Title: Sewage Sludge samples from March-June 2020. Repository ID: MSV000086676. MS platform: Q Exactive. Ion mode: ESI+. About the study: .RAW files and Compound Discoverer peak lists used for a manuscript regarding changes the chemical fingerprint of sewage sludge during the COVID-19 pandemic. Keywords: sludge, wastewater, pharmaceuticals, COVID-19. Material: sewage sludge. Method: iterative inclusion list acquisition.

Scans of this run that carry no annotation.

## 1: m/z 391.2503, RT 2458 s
mz | 57.0708 | 71.0862 | 85.0653 | 85.1018 | 88.9698 | 109.9418 | 130.9796 | 148.9901 | 149.0231 | 167.0006 | 167.0338 | 219.8012
rel_int | 272 | 236 | 43 | 23 | 64 | 20 | 196 | 999 | 982 | 529 | 70 | 21

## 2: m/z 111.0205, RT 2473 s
mz | 69.0707 | 78.9951 | 88.0048 | 97.0099 | 106.0151 | 111.0209
rel_int | 45 | 59 | 999 | 618 | 52 | 82

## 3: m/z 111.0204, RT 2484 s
mz | 55.0553 | 69.0707 | 78.9951 | 88.0047 | 92.0104 | 97.0099 | 106.0150 | 111.0209
rel_int | 19 | 53 | 68 | 999 | 30 | 672 | 49 | 76

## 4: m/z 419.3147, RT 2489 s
mz | 57.0708 | 61.9390 | 71.0863 | 85.1018 | 92.0130 | 149.0231 | 229.7751
rel_int | 704 | 52 | 999 | 598 | 151 | 991 | 61

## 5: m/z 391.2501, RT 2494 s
mz | 57.0708 | 71.0863 | 85.0656 | 85.1018 | 88.9697 | 130.9797 | 148.9902 | 149.0231 | 167.0007 | 167.0340
rel_int | 191 | 238 | 28 | 39 | 66 | 95 | 591 | 999 | 318 | 61

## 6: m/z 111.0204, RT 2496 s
mz | 55.0551 | 69.0707 | 74.9381 | 78.9950 | 78.9994 | 84.9464 | 88.0048 | 92.0138 | 94.0048 | 97.0100 | 106.0154 | 111.0207
rel_int | 17 | 43 | 11 | 67 | 16 | 10 | 999 | 11 | 17 | 652 | 31 | 80

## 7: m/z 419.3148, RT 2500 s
mz | 57.0708 | 71.0863 | 85.0974 | 85.1017 | 113.0959 | 149.0232 | 157.1669
rel_int | 575 | 999 | 65 | 458 | 57 | 928 | 58

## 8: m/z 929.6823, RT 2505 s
mz | 246.7845 | 409.7321 | 428.7935 | 469.3283 | 470.1340 | 483.3440 | 681.7737 | 708.9297
rel_int | 52 | 77 | 75 | 893 | 62 | 999 | 102 | 63

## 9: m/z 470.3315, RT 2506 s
mz | 88.0956 | 89.0605 | 92.0091 | 92.0139 | 179.9340 | 195.1217 | 200.8652 | 387.8633 | 470.3313
rel_int | 51 | 106 | 59 | 130 | 63 | 52 | 55 | 61 | 999

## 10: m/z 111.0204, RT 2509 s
mz | 69.0706 | 78.9950 | 78.9992 | 88.0048 | 97.0099 | 106.0152 | 111.0208
rel_int | 38 | 61 | 14 | 999 | 721 | 35 | 81

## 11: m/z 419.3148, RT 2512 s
mz | 57.0708 | 71.0863 | 85.1019 | 149.0232 | 172.2229 | 248.7884
rel_int | 616 | 895 | 598 | 999 | 57 | 71

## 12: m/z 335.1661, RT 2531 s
mz | 86.9801 | 92.0103 | 92.0154 | 142.8339 | 149.0233 | 230.9521 | 283.1155 | 331.1356 | 333.1505 | 335.1661
rel_int | 55 | 146 | 65 | 49 | 185 | 47 | 72 | 124 | 174 | 999
